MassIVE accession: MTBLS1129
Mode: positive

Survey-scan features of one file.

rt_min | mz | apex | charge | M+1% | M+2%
5.88 | 355.209 | 7.4e3 | 1 | 19 | -
5.88 | 279.233 | 5.7e3 | - | - | -
5.88 | 478.293 | 4.6e3 | - | - | -
5.89 | 611.284 | 1.4e4 | 1 | 36 | 9
5.89 | 275.644 | 6.9e3 | - | - | -
5.90 | 494.549 | 1.3e4 | - | - | -
5.90 | 308.618 | 7.9e3 | - | - | -
5.90 | 633.270 | 6.0e3 | 1 | 35 | -
5.90 | 516.304 | 2.6e4 | 1 | 22 | 7
5.90 | 578.276 | 1.4e4 | - | - | -
5.90 | 258.653 | 5.5e3 | - | - | -
5.91 | 542.320 | 1.6e4 | 1 | 29 | -
5.91 | 604.292 | 7.6e3 | - | - | -
5.91 | 321.624 | 5.4e3 | 2 | 41 | -
5.91 | 568.343 | 4.5e3 | - | - | -
5.91 | 271.660 | 5.2e3 | 2 | 39 | -
5.91 | 319.197 | 4.1e3 | - | - | -
5.92 | 291.651 | 4.6e3 | - | - | -
5.92 | 544.339 | 1.4e4 | 1 | 33 | -
5.92 | 147.035 | 4.1e3 | - | - | -
5.93 | 291.196 | 9.8e3 | 1 | 20 | -
5.95 | 272.936 | 6.6e3 | - | - | -
5.95 | 126.990 | 4.4e3 | - | - | -
5.96 | 260.641 | 3.1e4 | 2 | 29 | -
5.96 | 504.305 | 1.3e4 | 1 | 24 | 6
5.96 | 566.275 | 8.6e3 | 1 | 31 | -
5.96 | 269.643 | 6.5e3 | - | - | -
5.96 | 237.002 | 4.0e3 | - | - | -
5.96 | 398.324 | 6.8e3 | 1 | 27 | -
5.96 | 302.618 | 4.9e3 | - | - | -
5.97 | 526.292 | 5.1e3 | 1 | 26 | -
5.97 | 125.087 | 4.0e3 | - | - | -
5.97 | 215.093 | 5.1e3 | - | - | -
5.98 | 303.649 | 1.3e4 | - | - | -
5.98 | 126.994 | 4.1e3 | - | - | -
5.99 | 81.521 | 2.2e4 | - | - | -
5.99 | 457.398 | 9.6e3 | - | - | -
5.99 | 313.234 | 6.4e3 | - | - | -
5.99 | 258.626 | 6.2e3 | 2 | 28 | -
5.99 | 304.147 | 4.2e3 | - | - | -
5.99 | 502.291 | 2.5e4 | 1 | 24 | -
5.99 | 500.272 | 5.2e3 | 1 | 26 | -
6.00 | 473.198 | 7.5e3 | 1 | 23 | -
6.00 | 590.320 | 6.5e3 | 1 | 29 | -
6.00 | 337.272 | 4.8e3 | - | - | -
6.01 | 298.041 | 2.9e4 | - | - | -
6.01 | 88.951 | 2.2e4 | - | - | -
6.01 | 318.876 | 1.1e4 | - | - | -
6.01 | 188.918 | 1.1e4 | - | - | -
6.01 | 316.053 | 1.0e4 | - | - | -
6.01 | 100.112 | 4.5e3 | - | - | -
6.01 | 77.038 | 4.3e3 | - | - | -
6.02 | 291.650 | 3.1e4 | 2 | 30 | -
6.02 | 566.320 | 2.1e4 | 1 | 22 | -
6.02 | 483.248 | 1.6e4 | 1 | 22 | -
6.02 | 313.636 | 1.2e4 | 2 | 42 | -
6.02 | 627.295 | 1.2e4 | 1 | 63 | 16
6.02 | 542.562 | 1.1e4 | - | - | -
6.02 | 321.624 | 3.0e4 | 2 | 38 | -
6.02 | 520.869 | 2.2e4 | 1 | 45 | -
6.02 | 459.356 | 2.1e4 | 1 | 26 | -
6.02 | 621.282 | 2.0e4 | 1 | 26 | -
6.02 | 558.292 | 1.9e4 | 1 | 23 | -
6.02 | 330.119 | 9.8e3 | 1 | 19 | -
6.02 | 588.315 | 8.3e3 | 1 | 42 | -
6.02 | 551.311 | 7.5e3 | 2 | 58 | -
6.02 | 319.193 | 5.9e3 | 1 | 20 | -
6.02 | 177.954 | 5.6e3 | - | - | -
6.02 | 240.099 | 5.4e3 | - | - | -
6.02 | 531.325 | 5.0e3 | 2 | 81 | -
6.02 | 327.078 | 4.9e3 | - | - | -
6.02 | 372.527 | 4.5e3 | 3 | 61 | -
6.03 | 330.616 | 5.9e3 | 2 | 31 | -
6.03 | 626.275 | 4.1e3 | - | - | -
6.03 | 472.342 | 8.3e3 | 1 | 35 | -
6.04 | 480.344 | 9.3e3 | 1 | 24 | -
6.05 | 436.282 | 1.8e4 | 1 | 24 | 7
6.06 | 236.999 | 4.2e3 | - | - | -
6.07 | 330.335 | 7.2e3 | 1 | 23 | -
6.07 | 613.301 | 1.6e4 | 1 | 37 | 7
6.07 | 635.281 | 1.5e4 | 1 | 32 | 7
6.07 | 634.273 | 9.7e3 | - | - | -
6.07 | 612.290 | 4.5e3 | - | - | -
6.08 | 272.936 | 7.2e3 | - | - | -
6.08 | 611.283 | 4.9e3 | - | - | -
6.09 | 665.189 | 1.7e4 | 1 | 36 | 45
6.09 | 448.340 | 1.2e4 | 1 | 25 | -
6.09 | 303.230 | 6.5e3 | 1 | 21 | -
6.09 | 198.939 | 5.5e3 | 1 | 19 | -
6.09 | 633.268 | 4.9e3 | - | - | -
6.10 | 151.036 | 4.9e3 | - | - | -
6.10 | 126.993 | 4.3e3 | - | - | -
6.10 | 225.911 | 4.2e3 | - | - | -
6.10 | 282.907 | 4.1e3 | - | - | -
6.11 | 424.341 | 2.2e4 | 1 | 24 | -
6.11 | 235.169 | 1.6e4 | 1 | 17 | -
6.11 | 125.083 | 4.1e3 | - | - | -
6.12 | 468.345 | 1.1e4 | 1 | 26 | -
6.12 | 115.963 | 7.0e3 | - | - | -
6.12 | 573.175 | 5.0e3 | - | - | -
6.13 | 273.650 | 9.8e3 | 2 | 28 | -
6.13 | 365.135 | 6.1e3 | 1 | 22 | -
6.14 | 454.291 | 1.9e4 | 1 | 25 | -
6.14 | 466.327 | 9.4e3 | 1 | 27 | -
6.14 | 246.626 | 5.3e3 | - | - | -
6.14 | 611.253 | 4.1e3 | - | - | -
6.14 | 313.275 | 2.8e4 | 1 | 22 | -
6.14 | 454.295 | 2.0e4 | 1 | 23 | -
6.15 | 340.319 | 5.3e3 | - | - | -
6.15 | 530.320 | 5.2e3 | 1 | 33 | -
6.15 | 570.355 | 8.4e3 | 1 | 30 | -
6.16 | 259.658 | 1.1e4 | 2 | 35 | -
6.16 | 502.343 | 8.2e3 | 1 | 25 | -
6.16 | 619.263 | 4.3e3 | - | - | -
6.17 | 603.298 | 3.1e4 | 1 | 26 | 5
6.17 | 478.329 | 3.1e4 | 1 | 23 | -
6.17 | 268.660 | 2.9e4 | 2 | 28 | -
6.17 | 459.249 | 2.5e4 | 1 | 24 | 4
6.17 | 336.221 | 2.3e4 | 1 | 20 | -
6.17 | 301.636 | 1.8e4 | 2 | 40 | -
6.17 | 280.170 | 1.6e4 | 2 | 41 | -
6.17 | 564.314 | 1.5e4 | 1 | 34 | 22
6.17 | 507.324 | 1.3e4 | 2 | 65 | -
6.17 | 295.194 | 1.2e4 | 1 | 16 | -
6.17 | 279.092 | 1.1e4 | - | - | -
6.17 | 318.621 | 8.2e3 | - | - | -
6.17 | 269.647 | 7.4e3 | - | - | -
6.17 | 518.732 | 6.3e3 | - | - | -
6.17 | 991.664 | 5.5e3 | 1 | 58 | 21
6.17 | 549.307 | 5.3e3 | 2 | 78 | -
6.17 | 565.312 | 5.1e3 | - | - | -
6.17 | 374.189 | 5.0e3 | 2 | 38 | -
6.17 | 354.232 | 5.0e3 | 1 | 23 | -
6.17 | 595.265 | 4.9e3 | 1 | 44 | -
6.17 | 276.650 | 2.6e4 | 2 | 28 | -
6.17 | 497.968 | 1.2e4 | - | - | -
6.17 | 586.304 | 9.0e3 | 1 | 34 | -
6.17 | 356.529 | 8.8e3 | 3 | 55 | -
6.17 | 762.979 | 7.7e3 | 2 | 85 | -
6.17 | 557.798 | 7.6e3 | 2 | 56 | -
6.17 | 318.118 | 6.7e3 | - | - | -
6.17 | 526.301 | 5.1e3 | 2 | 65 | -
6.17 | 618.250 | 4.8e3 | - | - | -
6.17 | 648.273 | 4.6e3 | - | - | -
6.17 | 267.946 | 4.4e3 | - | - | -
6.17 | 576.278 | 4.2e3 | - | - | -
6.22 | 99.513 | 5.1e3 | - | - | -
6.22 | 151.034 | 4.7e3 | - | - | -
6.23 | 124.087 | 3.0e4 | - | - | -
6.23 | 91.505 | 5.7e3 | - | - | -
6.23 | 90.507 | 1.4e4 | - | - | -
6.23 | 272.936 | 5.8e3 | - | - | -
6.23 | 185.114 | 4.9e3 | - | - | -
6.23 | 225.911 | 4.4e3 | - | - | -
6.23 | 359.187 | 4.2e3 | - | - | -
6.24 | 184.002 | 9.2e3 | - | - | -
6.24 | 125.083 | 4.2e3 | - | - | -
6.24 | 303.231 | 2.2e4 | 1 | 21 | -
6.24 | 796.536 | 9.5e3 | 1 | 46 | -
6.24 | 337.272 | 7.3e3 | 1 | 25 | -
6.24 | 126.990 | 4.1e3 | - | - | -
6.25 | 796.542 | 1.1e4 | 1 | 41 | -
6.25 | 506.359 | 5.3e3 | 1 | 26 | -
6.25 | 125.087 | 4.4e3 | - | - | -
6.25 | 292.655 | 1.3e4 | 2 | 30 | -
6.26 | 462.298 | 1.6e4 | 1 | 23 | 7
6.26 | 757.470 | 1.0e4 | - | - | -
6.26 | 329.210 | 8.3e3 | 1 | 18 | -
6.26 | 331.178 | 7.6e3 | - | - | -
6.26 | 143.091 | 4.4e3 | - | - | -
6.26 | 379.302 | 4.4e3 | - | - | -
6.27 | 246.626 | 2.8e4 | 2 | 26 | -
6.27 | 365.135 | 1.9e4 | 1 | 22 | -
6.27 | 380.335 | 1.5e4 | 1 | 20 | -
6.27 | 151.096 | 1.1e4 | - | - | -
6.27 | 329.206 | 8.0e3 | 1 | 19 | -
6.27 | 401.287 | 7.8e3 | 1 | 21 | -
6.27 | 375.205 | 7.1e3 | 1 | 21 | -
6.27 | 165.105 | 5.3e3 | - | - | -
6.27 | 316.232 | 4.2e3 | - | - | -
6.27 | 476.274 | 2.8e4 | 1 | 21 | -
6.27 | 246.623 | 2.8e4 | 2 | 23 | -
6.27 | 492.240 | 1.6e4 | 1 | 20 | -
6.27 | 449.197 | 1.4e4 | 1 | 21 | -
6.27 | 454.509 | 9.7e3 | - | - | -
6.27 | 568.335 | 6.6e3 | 1 | 25 | -
6.28 | 436.282 | 2.8e4 | - | - | -
6.28 | 603.298 | 1.7e4 | - | - | -
6.28 | 366.337 | 8.7e3 | 1 | 27 | -
6.28 | 513.262 | 6.4e3 | 2 | 42 | -
6.28 | 665.258 | 5.0e3 | - | - | -
6.28 | 664.248 | 4.6e3 | - | - | -
6.28 | 713.443 | 2.9e4 | 1 | 33 | 9
6.28 | 318.118 | 8.8e3 | 1 | 31 | -
6.28 | 390.759 | 8.2e3 | 2 | 43 | -
6.28 | 586.302 | 7.8e3 | - | - | -
6.28 | 302.136 | 7.3e3 | 2 | 55 | -
6.28 | 412.773 | 4.7e3 | 2 | 57 | -
6.29 | 766.481 | 3.0e4 | 2 | 61 | -
6.29 | 564.314 | 2.6e4 | - | - | -
6.29 | 557.797 | 1.6e4 | 2 | 46 | -
6.29 | 797.476 | 1.6e4 | 2 | 69 | -
6.29 | 987.567 | 1.5e4 | 1 | 46 | -
6.29 | 565.783 | 1.4e4 | - | - | -
6.29 | 805.466 | 1.3e4 | 1 | 37 | -
6.29 | 602.274 | 7.7e3 | - | - | -
6.29 | 566.292 | 7.7e3 | - | - | -
6.29 | 544.283 | 6.3e3 | 1 | 35 | -
6.29 | 789.986 | 6.0e3 | - | - | -
6.29 | 540.317 | 5.6e3 | - | - | -
6.29 | 784.464 | 4.5e3 | - | - | -
6.29 | 486.801 | 4.3e3 | 2 | 62 | -
6.29 | 177.957 | 1.9e4 | - | - | -
6.29 | 374.188 | 1.3e4 | 2 | 45 | -
6.29 | 277.669 | 1.1e4 | - | - | -
6.29 | 557.290 | 9.7e3 | - | - | -
6.29 | 647.432 | 5.1e3 | - | - | -
6.29 | 275.134 | 4.5e3 | - | - | -
6.30 | 269.643 | 2.6e4 | 2 | 28 | -
6.30 | 289.177 | 2.1e4 | 2 | 41 | -
6.30 | 534.791 | 1.3e4 | 1 | 35 | -
6.30 | 342.336 | 1.3e4 | 1 | 23 | -
6.30 | 482.738 | 1.2e4 | 2 | 42 | -
6.30 | 336.221 | 7.2e3 | - | - | -
6.30 | 685.392 | 6.2e3 | 1 | 38 | -
6.30 | 564.770 | 5.6e3 | - | - | -
6.30 | 314.030 | 5.4e3 | - | - | -
6.30 | 552.264 | 4.4e3 | - | - | -
6.30 | 791.944 | 4.4e3 | 1 | 64 | -
6.30 | 362.518 | 4.3e3 | 3 | 59 | -
6.31 | 502.105 | 3.1e4 | - | - | -
6.31 | 525.301 | 2.5e4 | 2 | 38 | -
6.31 | 499.475 | 2.4e4 | - | - | -
6.31 | 763.258 | 2.3e4 | 2 | 86 | -
6.31 | 517.311 | 2.1e4 | - | - | -
6.31 | 499.577 | 2.0e4 | - | - | -
6.31 | 258.643 | 1.9e4 | 2 | 29 | -
6.31 | 502.212 | 1.7e4 | - | - | -
6.31 | 771.962 | 1.7e4 | 2 | 80 | -
6.31 | 351.203 | 1.7e4 | 3 | 63 | -
6.31 | 992.241 | 1.6e4 | - | - | -
6.31 | 522.796 | 1.5e4 | 1 | 36 | -
6.31 | 516.047 | 1.4e4 | - | - | -
6.31 | 260.159 | 1.2e4 | 2 | 55 | -
6.31 | 992.105 | 1.1e4 | - | - | -
6.31 | 268.318 | 1.0e4 | - | - | -
6.31 | 992.402 | 9.7e3 | - | - | -
6.31 | 997.674 | 8.8e3 | - | - | -
6.31 | 926.515 | 8.1e3 | 1 | 47 | -
6.31 | 291.618 | 8.0e3 | 2 | 25 | -
6.31 | 148.533 | 7.5e3 | - | - | -
6.31 | 275.637 | 7.3e3 | - | - | -
6.31 | 478.553 | 7.0e3 | - | - | -
6.31 | 260.658 | 6.9e3 | 2 | 31 | -
6.31 | 159.947 | 6.6e3 | - | - | -
6.31 | 290.176 | 4.5e3 | - | - | -
6.31 | 500.850 | 3.0e4 | - | - | -
6.31 | 518.732 | 1.9e4 | - | - | -
6.31 | 599.690 | 1.7e4 | - | - | -
6.31 | 521.638 | 1.5e4 | 3 | 60 | -
6.31 | 297.147 | 1.4e4 | 2 | 35 | -
6.31 | 503.344 | 1.4e4 | - | - | -
6.31 | 507.557 | 1.1e4 | - | - | -
6.31 | 543.274 | 1.0e4 | 2 | 52 | -
6.31 | 485.779 | 9.6e3 | - | - | -
6.31 | 805.968 | 9.4e3 | 2 | 50 | -
6.31 | 796.970 | 9.3e3 | - | - | -
6.31 | 730.402 | 8.5e3 | 2 | 69 | -
6.31 | 275.634 | 7.6e3 | - | - | -
6.31 | 773.456 | 7.4e3 | 2 | 109 | -
6.31 | 681.752 | 6.5e3 | 3 | 79 | -
6.31 | 298.147 | 6.3e3 | 2 | 35 | -
6.31 | 516.646 | 5.5e3 | - | - | -
6.31 | 296.057 | 5.3e3 | - | - | -
6.31 | 647.439 | 4.7e3 | - | - | -
6.31 | 516.987 | 4.6e3 | - | - | -
6.31 | 544.780 | 4.5e3 | - | - | -
6.31 | 278.170 | 4.3e3 | - | - | -
6.32 | 140.544 | 6.9e3 | - | - | -
6.32 | 641.370 | 6.0e3 | 1 | 37 | -
6.32 | 603.410 | 6.0e3 | - | - | -
6.32 | 543.783 | 5.1e3 | - | - | -
6.32 | 682.087 | 4.8e3 | 3 | 74 | -
6.32 | 517.813 | 6.3e3 | - | - | -
6.32 | 136.931 | 5.1e3 | - | - | -
6.33 | 277.154 | 2.3e4 | - | - | -
6.33 | 783.964 | 5.0e3 | - | - | -
6.33 | 776.982 | 1.2e4 | - | - | -
6.33 | 768.505 | 6.0e3 | 2 | 52 | -
6.33 | 784.968 | 4.7e3 | 2 | 58 | -
6.34 | 788.983 | 1.1e4 | 2 | 88 | -
6.34 | 402.356 | 8.5e3 | 1 | 24 | -
6.34 | 767.993 | 6.2e3 | - | - | -
6.34 | 435.309 | 4.8e3 | 2 | 47 | -
6.34 | 666.474 | 4.1e3 | - | - | -
6.34 | 301.636 | 1.7e4 | - | - | -
6.34 | 553.796 | 1.6e4 | 2 | 56 | -
6.34 | 559.384 | 9.7e3 | - | - | -
6.34 | 778.985 | 7.0e3 | 2 | 123 | -
6.34 | 539.304 | 6.0e3 | - | - | -
6.34 | 310.628 | 5.0e3 | - | - | -
6.34 | 810.481 | 4.9e3 | 2 | 73 | -
6.34 | 435.303 | 4.9e3 | 2 | 46 | -
6.35 | 313.274 | 2.5e4 | - | - | -
6.35 | 240.099 | 1.4e4 | - | - | -
6.35 | 521.334 | 7.4e3 | - | - | -
6.35 | 539.317 | 6.1e3 | 2 | 62 | -
6.35 | 520.834 | 5.7e3 | - | - | -
6.35 | 604.437 | 5.4e3 | - | - | -
6.35 | 281.161 | 3.0e4 | 2 | 20 | -
6.35 | 545.340 | 2.9e4 | - | - | -
6.35 | 306.130 | 1.8e4 | - | - | -
6.35 | 332.332 | 1.8e4 | 1 | 27 | -
6.35 | 502.345 | 8.6e3 | - | - | -
6.35 | 485.265 | 4.7e3 | - | - | -
6.35 | 570.350 | 4.4e3 | - | - | -
6.36 | 555.291 | 2.6e4 | 1 | 20 | -
6.36 | 595.279 | 1.9e4 | 1 | 33 | -
6.36 | 603.299 | 1.6e4 | 1 | 22 | -
6.36 | 365.135 | 1.6e4 | 1 | 19 | -
6.36 | 553.311 | 5.4e3 | - | - | -
6.36 | 399.252 | 2.8e4 | - | - | -
6.37 | 471.331 | 2.3e4 | - | - | -
6.37 | 611.250 | 1.9e4 | 1 | 24 | -
6.37 | 516.387 | 1.8e4 | - | - | -
6.37 | 560.414 | 1.0e4 | 1 | 28 | -
6.37 | 306.631 | 4.5e3 | - | - | -
6.37 | 271.154 | 8.9e3 | - | - | -
6.37 | 315.181 | 4.1e3 | - | - | -
6.38 | 428.335 | 2.9e4 | 1 | 23 | 3
6.38 | 383.278 | 2.2e4 | - | - | -
6.38 | 384.308 | 1.2e4 | 1 | 25 | -
6.38 | 509.287 | 5.6e3 | - | - | -
6.38 | 465.260 | 5.0e3 | - | - | -
6.38 | 97.992 | 2.4e4 | - | - | -
6.38 | 81.521 | 2.0e4 | - | - | -
6.38 | 61.008 | 6.2e3 | - | - | -
6.39 | 123.040 | 8.7e3 | - | - | -
6.39 | 156.041 | 5.5e3 | - | - | -
6.39 | 356.279 | 4.5e3 | - | - | -
6.39 | 82.014 | 4.3e3 | - | - | -
6.39 | 158.961 | 4.3e3 | - | - | -
6.39 | 317.209 | 1.3e4 | - | - | -
6.39 | 110.009 | 1.2e4 | 1 | 13 | -
6.39 | 277.216 | 7.4e3 | - | - | -
6.39 | 255.945 | 6.6e3 | - | - | -
6.40 | 84.960 | 2.0e4 | - | - | -
6.40 | 142.977 | 1.8e4 | - | - | -
6.40 | 327.249 | 9.9e3 | 1 | 18 | -
6.40 | 125.084 | 4.4e3 | - | - | -
6.40 | 473.267 | 2.6e4 | 1 | 20 | -
6.40 | 337.274 | 2.3e4 | 1 | 23 | -
6.40 | 214.918 | 2.3e4 | - | - | -
6.40 | 547.234 | 1.7e4 | 1 | 23 | -
6.40 | 491.273 | 4.6e3 | 1 | 23 | -
6.40 | 272.933 | 4.1e3 | - | - | -
6.41 | 531.269 | 1.6e4 | 1 | 25 | -
6.41 | 313.154 | 1.1e4 | 1 | 18 | -
6.41 | 143.996 | 1.1e4 | - | - | -
6.41 | 284.330 | 8.8e3 | - | - | -
6.41 | 167.013 | 8.8e3 | - | - | -
6.41 | 239.966 | 5.2e3 | - | - | -
6.42 | 599.285 | 8.6e3 | - | - | -
6.42 | 309.629 | 5.3e3 | - | - | -
6.43 | 316.231 | 4.5e3 | - | - | -
6.44 | 480.533 | 2.8e4 | 1 | 4 | -
6.44 | 510.354 | 8.3e3 | 1 | 23 | -
6.44 | 372.347 | 6.9e3 | - | - | -
6.44 | 251.645 | 6.9e3 | 2 | 38 | -
6.44 | 308.295 | 4.9e3 | - | - | -
6.44 | 629.313 | 2.4e4 | 1 | 23 | -
6.44 | 539.276 | 7.1e3 | 2 | 51 | -
6.44 | 498.230 | 6.2e3 | - | - | -
6.44 | 644.262 | 5.8e3 | - | - | -
6.44 | 645.281 | 4.8e3 | - | - | -
6.44 | 534.796 | 4.4e3 | - | - | -
6.45 | 331.128 | 8.5e3 | - | - | -
6.45 | 331.621 | 7.5e3 | - | - | -
6.45 | 612.321 | 6.6e3 | - | - | -
6.45 | 512.316 | 6.5e3 | 1 | 38 | -
6.45 | 623.298 | 2.7e4 | - | - | -
6.45 | 544.762 | 1.7e4 | - | - | -
6.45 | 583.812 | 8.6e3 | 2 | 48 | -
6.45 | 508.756 | 5.6e3 | - | - | -
6.46 | 805.004 | 1.6e4 | 2 | 100 | -
6.46 | 590.331 | 1.6e4 | - | - | -
6.46 | 314.644 | 1.4e4 | 2 | 42 | -
6.46 | 528.363 | 1.3e4 | 1 | 23 | -
6.46 | 290.640 | 1.0e4 | 2 | 33 | -
6.46 | 591.800 | 7.1e3 | - | - | -
6.46 | 280.959 | 1.8e4 | - | - | -
6.46 | 836.502 | 9.1e3 | 2 | 93 | -
6.46 | 794.009 | 8.8e3 | 2 | 112 | -
6.46 | 478.276 | 8.2e3 | - | - | -
6.46 | 844.488 | 5.7e3 | 2 | 96 | -
6.46 | 368.349 | 5.2e3 | - | - | -
6.46 | 387.195 | 5.0e3 | 2 | 42 | -
6.46 | 560.808 | 5.0e3 | - | - | -
6.46 | 828.002 | 4.9e3 | 2 | 112 | -
6.47 | 533.341 | 3.0e4 | 2 | 98 | -
